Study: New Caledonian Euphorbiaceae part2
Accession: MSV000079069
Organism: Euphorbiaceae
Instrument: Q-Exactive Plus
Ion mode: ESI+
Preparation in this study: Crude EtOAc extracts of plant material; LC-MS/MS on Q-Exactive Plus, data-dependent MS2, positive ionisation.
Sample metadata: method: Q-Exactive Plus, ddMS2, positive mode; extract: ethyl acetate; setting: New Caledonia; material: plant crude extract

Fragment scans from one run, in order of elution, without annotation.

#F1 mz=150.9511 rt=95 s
{61.011, 999}
{67.935, 58}
{72.938, 194}
{90.948, 76}
{95.086, 47}
{102.930, 103}
{105.070, 42}
{105.917, 71}
{105.963, 121}
{107.960, 77}
{109.015, 69}
{109.065, 52}
{120.941, 376}
{123.081, 51}
{128.020, 66}
{135.928, 213}
{138.951, 130}
{140.952, 53}
{150.951, 329}

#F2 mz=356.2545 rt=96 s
{85.065, 126}
{96.081, 66}
{113.060, 102}
{114.092, 999}
{131.118, 118}
{190.122, 53}
{208.133, 204}
{227.175, 136}
{244.202, 52}

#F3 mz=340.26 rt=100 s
{69.070, 151}
{96.081, 784}
{113.107, 347}
{114.092, 830}
{209.165, 999}
{210.168, 63}
{226.191, 108}
{227.175, 421}
{228.159, 75}
{322.249, 267}
{340.259, 583}

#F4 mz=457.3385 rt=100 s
{96.081, 99}
{114.091, 999}
{131.118, 123}
{209.165, 84}
{227.175, 441}
{228.158, 179}
{244.201, 184}
{327.228, 83}
{340.259, 150}
{357.284, 98}
{439.327, 119}
{440.311, 92}

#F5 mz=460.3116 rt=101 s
{89.060, 999}
{133.086, 330}

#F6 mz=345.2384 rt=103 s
{96.081, 72}
{114.091, 999}
{132.102, 171}
{227.175, 93}
{228.159, 596}
{245.186, 140}
{327.228, 188}

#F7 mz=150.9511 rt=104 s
{61.011, 999}
{67.935, 87}
{68.943, 47}
{72.938, 186}
{90.948, 87}
{102.930, 104}
{105.070, 47}
{105.917, 70}
{105.963, 127}
{107.960, 88}
{109.015, 79}
{109.065, 41}
{120.941, 375}
{123.080, 41}
{128.019, 59}
{132.102, 47}
{135.927, 199}
{138.951, 136}
{140.951, 80}
{150.951, 366}

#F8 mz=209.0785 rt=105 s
{79.022, 43}
{134.920, 112}
{167.954, 106}
{168.917, 98}
{184.970, 55}
{185.928, 355}
{185.965, 132}
{186.927, 207}
{203.938, 999}
{204.939, 41}
{209.078, 492}

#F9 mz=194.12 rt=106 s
{58.066, 47}
{61.011, 61}
{116.929, 55}
{121.065, 999}
{122.068, 55}
{135.044, 101}
{138.091, 71}
{157.011, 65}
{166.995, 198}
{185.006, 138}
{188.924, 71}
{194.117, 133}

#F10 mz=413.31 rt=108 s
{114.092, 999}
{131.118, 58}
{209.165, 40}
{227.175, 167}
{228.159, 104}
{244.202, 79}

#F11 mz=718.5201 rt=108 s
{59.001, 7}
{208.922, 8}
{522.429, 8}
{665.772, 10}
{679.306, 8}
{718.520, 999}

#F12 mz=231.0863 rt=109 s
{69.034, 999}
{69.070, 41}
{83.086, 142}
{87.044, 359}
{111.081, 47}
{129.055, 333}

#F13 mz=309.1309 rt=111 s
{106.998, 54}
{136.974, 83}
{154.985, 80}
{158.136, 71}
{192.910, 118}
{220.904, 77}
{222.179, 65}
{234.086, 999}
{246.258, 56}
{309.131, 321}

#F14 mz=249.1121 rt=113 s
{128.062, 40}
{129.070, 227}
{131.086, 360}
{133.065, 66}
{141.070, 67}
{143.085, 99}
{144.057, 68}
{145.065, 70}
{157.065, 154}
{159.080, 661}
{161.096, 259}
{169.076, 40}
{170.073, 89}
{170.915, 100}
{171.081, 170}
{173.060, 75}
{187.075, 547}
{188.925, 164}
{189.091, 316}
{199.075, 146}
{203.070, 72}
{204.078, 339}
{205.085, 69}
{216.078, 143}
{217.086, 39}
{219.101, 64}
{231.102, 179}
{249.112, 999}

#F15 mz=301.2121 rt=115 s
{62.019, 322}
{64.977, 130}
{114.092, 999}
{132.102, 44}
{228.158, 73}

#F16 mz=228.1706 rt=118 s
{60.056, 425}
{61.011, 79}
{67.055, 45}
{69.034, 77}
{72.056, 506}
{79.022, 53}
{81.070, 202}
{93.070, 92}
{95.086, 45}
{107.086, 66}
{109.101, 315}
{110.073, 59}
{114.091, 168}
{123.118, 47}
{126.102, 57}
{133.101, 59}
{133.861, 39}
{137.096, 40}
{141.126, 72}
{142.950, 145}
{150.128, 74}
{150.951, 139}
{167.070, 89}
{168.138, 59}
{185.854, 39}
{196.144, 331}
{210.160, 142}
{228.171, 999}

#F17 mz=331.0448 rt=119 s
{271.023, 166}
{299.018, 999}
{300.024, 81}
{316.021, 551}
{331.044, 544}

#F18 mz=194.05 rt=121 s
{117.034, 41}
{133.028, 999}
{134.032, 139}
{135.044, 60}
{137.060, 163}
{145.028, 285}
{149.060, 152}
{165.055, 196}
{166.995, 107}
{177.055, 331}
{178.026, 391}
{179.030, 86}
{185.006, 97}
{188.925, 41}
{194.053, 915}

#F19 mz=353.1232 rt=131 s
{103.039, 166}
{183.065, 318}
{191.071, 131}
{192.078, 246}
{195.102, 127}
{197.081, 158}
{204.079, 202}
{206.057, 218}
{208.073, 184}
{211.060, 97}
{217.049, 120}
{219.102, 69}
{221.081, 699}
{223.096, 186}
{232.073, 349}
{236.068, 886}
{237.075, 170}
{244.073, 184}
{245.045, 118}
{247.096, 999}
{249.076, 295}
{251.090, 101}
{260.067, 138}
{262.084, 118}
{275.091, 879}
{276.095, 119}
{278.078, 246}
{293.102, 360}

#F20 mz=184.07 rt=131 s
{110.036, 48}
{125.060, 451}
{141.055, 84}
{153.055, 999}
{154.062, 369}
{169.049, 562}
{170.057, 68}

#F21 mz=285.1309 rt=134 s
{50.966, 13}
{55.935, 32}
{61.887, 14}
{72.938, 23}
{95.915, 16}
{114.092, 133}
{115.956, 20}
{128.049, 13}
{129.971, 25}
{133.966, 22}
{151.976, 15}
{185.997, 24}
{189.050, 13}
{211.081, 74}
{224.928, 63}
{229.092, 302}
{247.103, 222}
{248.105, 30}
{261.042, 28}
{285.131, 999}

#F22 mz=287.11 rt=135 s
{114.092, 54}
{213.070, 129}
{223.054, 184}
{231.080, 533}
{249.091, 446}
{251.086, 170}
{257.096, 999}
{258.100, 58}
{269.096, 252}
{287.106, 121}

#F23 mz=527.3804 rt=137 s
{96.081, 53}
{114.092, 999}
{209.165, 86}
{227.175, 90}
{228.159, 418}
{245.186, 96}
{340.260, 63}
{341.243, 185}
{358.269, 62}

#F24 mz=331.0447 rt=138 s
{271.024, 158}
{299.019, 999}
{300.023, 90}
{316.021, 512}
{331.045, 556}

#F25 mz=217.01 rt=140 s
{57.071, 42}
{61.011, 129}
{114.092, 967}
{115.095, 78}
{139.000, 71}
{155.070, 65}
{157.011, 999}

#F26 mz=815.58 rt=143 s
{64.076, 34}
{815.581, 999}

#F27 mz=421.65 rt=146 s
{69.070, 47}
{96.081, 91}
{113.108, 45}
{114.092, 999}
{115.095, 52}
{209.165, 129}
{226.191, 48}
{227.175, 52}
{228.159, 109}
{322.248, 70}

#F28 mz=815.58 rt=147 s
{70.984, 7}
{72.012, 9}
{79.871, 9}
{163.888, 7}
{757.551, 9}
{815.579, 999}

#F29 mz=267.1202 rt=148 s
{79.022, 85}
{105.070, 75}
{106.084, 69}
{144.947, 217}
{153.089, 58}
{237.850, 64}
{244.936, 71}
{267.120, 999}

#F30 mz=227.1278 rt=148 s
{55.055, 56}
{57.034, 53}
{67.055, 149}
{69.070, 216}
{71.050, 64}
{79.055, 404}
{81.070, 289}
{83.049, 72}
{89.024, 57}
{93.070, 508}
{95.049, 44}
{95.086, 191}
{97.065, 87}
{105.070, 44}
{107.049, 72}
{107.086, 180}
{111.117, 86}
{119.086, 139}
{121.065, 69}
{121.101, 999}
{122.104, 61}
{125.060, 42}
{131.086, 60}
{135.117, 196}
{139.112, 250}
{145.101, 173}
{149.096, 40}
{163.111, 201}

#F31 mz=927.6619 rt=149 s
{64.447, 18}
{927.661, 999}

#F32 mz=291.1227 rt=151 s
{69.070, 64}
{96.081, 43}
{131.086, 97}
{143.086, 64}
{153.070, 46}
{157.065, 48}
{159.080, 199}
{161.096, 77}
{170.073, 185}
{171.080, 151}
{178.050, 57}
{187.076, 292}
{189.091, 119}
{198.067, 91}
{199.075, 89}
{204.078, 130}
{215.034, 119}
{216.078, 256}
{219.102, 42}
{221.117, 47}
{231.102, 707}
{232.105, 76}
{249.112, 999}
{250.116, 74}
{291.123, 341}

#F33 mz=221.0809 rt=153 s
{53.039, 63}
{55.019, 539}
{67.055, 75}
{69.034, 71}
{81.034, 79}
{91.055, 112}
{95.050, 105}
{105.070, 466}
{109.065, 62}
{111.044, 85}
{115.054, 68}
{117.070, 66}
{119.049, 109}
{123.044, 57}
{123.081, 90}
{125.023, 999}
{133.065, 350}
{137.060, 282}
{137.096, 132}
{147.081, 70}
{150.067, 56}
{151.075, 315}
{153.055, 50}
{161.060, 346}
{165.091, 437}
{174.985, 51}
{179.070, 69}
{193.086, 286}

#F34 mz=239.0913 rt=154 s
{55.019, 691}
{61.011, 49}
{89.060, 66}
{105.070, 166}
{117.070, 57}
{121.028, 44}
{125.023, 515}
{133.064, 209}
{137.059, 183}
{137.096, 49}
{147.080, 42}
{151.075, 323}
{161.059, 299}
{165.091, 592}
{166.094, 47}
{175.076, 68}
{179.070, 52}
{193.086, 999}
{194.089, 59}
{221.080, 521}
{222.084, 48}
{239.089, 44}

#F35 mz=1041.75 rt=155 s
{1040.745, 858}
{1041.747, 999}

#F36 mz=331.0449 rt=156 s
{179.106, 50}
{271.023, 149}
{299.018, 999}
{300.022, 98}
{316.021, 505}
{331.045, 538}

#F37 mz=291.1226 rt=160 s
{63.978, 80}
{131.085, 80}
{143.085, 70}
{157.065, 57}
{159.080, 218}
{161.096, 95}
{170.072, 192}
{171.080, 123}
{187.075, 261}
{189.091, 123}
{198.067, 109}
{199.075, 109}
{204.078, 103}
{216.078, 283}
{217.085, 49}
{219.102, 44}
{221.116, 53}
{231.101, 713}
{232.105, 44}
{249.112, 999}
{250.115, 94}
{291.123, 358}

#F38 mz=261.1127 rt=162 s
{131.086, 69}
{141.070, 91}
{157.065, 43}
{159.081, 128}
{169.065, 101}
{170.073, 75}
{174.068, 80}
{186.067, 148}
{189.091, 448}
{190.095, 44}
{192.962, 59}
{201.091, 999}
{202.095, 68}
{219.102, 676}

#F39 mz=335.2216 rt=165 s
{81.070, 780}
{83.086, 347}
{93.070, 488}
{95.086, 981}
{97.065, 357}
{99.081, 386}
{105.070, 395}
{107.086, 338}
{109.102, 807}
{119.086, 411}
{131.086, 450}
{145.101, 782}
{147.117, 455}
{157.101, 380}
{159.117, 933}
{171.117, 925}
{173.132, 421}
{183.117, 999}
{185.132, 469}
{187.111, 355}
{189.127, 964}
{197.132, 462}
{199.148, 361}
{239.179, 348}
{269.189, 483}
{271.205, 369}
{275.199, 748}
{335.222, 489}

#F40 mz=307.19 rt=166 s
{78.075, 57}
{82.875, 63}
{95.086, 71}
{107.086, 163}
{109.065, 78}
{119.085, 85}
{121.065, 999}
{121.101, 62}
{125.096, 117}
{125.857, 66}
{135.081, 86}
{137.159, 68}
{159.118, 66}
{225.163, 133}
{289.182, 97}
{307.187, 93}

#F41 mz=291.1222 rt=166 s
{131.086, 80}
{143.085, 66}
{157.065, 50}
{159.080, 193}
{161.096, 71}
{170.072, 156}
{171.080, 133}
{187.075, 268}
{189.091, 125}
{198.067, 79}
{199.075, 101}
{204.078, 107}
{216.078, 242}
{217.084, 64}
{219.101, 56}
{221.116, 50}
{231.101, 700}
{232.105, 65}
{249.112, 999}
{250.116, 54}
{291.122, 324}

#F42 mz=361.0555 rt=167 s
{255.028, 51}
{283.023, 109}
{300.025, 120}
{301.032, 125}
{328.021, 454}
{329.029, 670}
{330.033, 45}
{331.007, 140}
{346.031, 999}
{347.034, 57}
{361.055, 849}

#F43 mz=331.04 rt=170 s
{96.081, 63}
{101.060, 68}
{114.091, 402}
{209.165, 47}
{271.022, 160}
{299.018, 999}
{300.022, 63}
{316.021, 621}
{331.044, 677}

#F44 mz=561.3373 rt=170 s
{114.091, 10}
{219.111, 16}
{238.152, 117}
{318.178, 95}
{337.220, 112}
{364.187, 14}
{377.219, 10}
{450.303, 75}
{451.306, 15}
{478.299, 44}
{561.336, 999}

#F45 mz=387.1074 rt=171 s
{114.091, 197}
{119.049, 57}
{121.065, 48}
{130.041, 44}
{131.049, 678}
{137.060, 216}
{145.065, 57}
{147.044, 183}
{149.060, 138}
{150.067, 321}
{151.074, 49}
{161.023, 111}
{161.059, 45}
{162.067, 401}
{163.039, 57}
{163.075, 54}
{179.034, 174}
{205.050, 49}
{207.029, 999}
{209.044, 415}
{218.020, 45}
{221.044, 162}
{223.061, 52}
{233.045, 197}
{245.044, 171}
{263.056, 274}
{337.069, 166}
{387.106, 119}

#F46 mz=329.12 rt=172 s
{114.091, 60}
{163.076, 65}
{167.070, 118}
{177.034, 63}
{213.070, 124}
{217.065, 171}
{223.056, 41}
{231.080, 539}
{235.076, 63}
{249.091, 999}
{251.086, 126}
{255.081, 593}
{257.097, 66}
{269.096, 766}
{270.098, 44}
{273.091, 104}
{287.107, 495}
{305.117, 47}
{315.013, 171}

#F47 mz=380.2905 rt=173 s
{60.056, 234}
{67.055, 56}
{69.070, 134}
{72.056, 699}
{79.055, 114}
{81.070, 160}
{91.054, 58}
{93.070, 565}
{95.086, 124}
{97.065, 113}
{107.086, 637}
{109.101, 187}
{133.101, 129}
{135.117, 106}
{150.128, 165}
{151.111, 41}
{210.160, 279}
{228.171, 999}
{362.277, 46}
{380.290, 524}

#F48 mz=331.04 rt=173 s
{114.092, 45}
{271.023, 141}
{299.018, 999}
{300.023, 98}
{315.013, 82}
{316.021, 518}
{317.023, 41}
{331.044, 580}

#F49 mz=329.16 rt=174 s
{107.050, 260}
{135.080, 135}
{163.075, 544}
{167.070, 590}
{195.102, 202}
{231.080, 155}
{249.091, 354}
{251.085, 63}
{255.080, 174}
{269.097, 287}
{287.108, 149}
{315.013, 999}

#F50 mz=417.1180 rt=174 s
{105.070, 51}
{114.091, 56}
{131.049, 290}
{132.057, 632}
{133.065, 165}
{160.052, 373}
{161.023, 140}
{161.060, 999}
{162.065, 43}
{163.039, 61}
{165.055, 45}
{167.070, 122}
{175.076, 107}
{177.055, 118}
{179.033, 51}
{180.078, 53}
{191.069, 95}
{192.078, 585}
{207.028, 364}
{307.060, 50}
{367.081, 279}

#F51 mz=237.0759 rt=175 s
{55.935, 74}
{64.938, 33}
{109.065, 21}
{148.052, 19}
{163.039, 21}
{169.933, 35}
{175.039, 19}
{176.047, 154}
{178.062, 82}
{181.086, 22}
{183.912, 85}
{191.034, 97}
{193.049, 117}
{194.056, 18}
{201.922, 48}
{203.939, 24}
{204.042, 117}
{207.029, 125}
{209.080, 26}
{213.922, 130}
{221.044, 33}
{222.052, 276}
{237.076, 999}
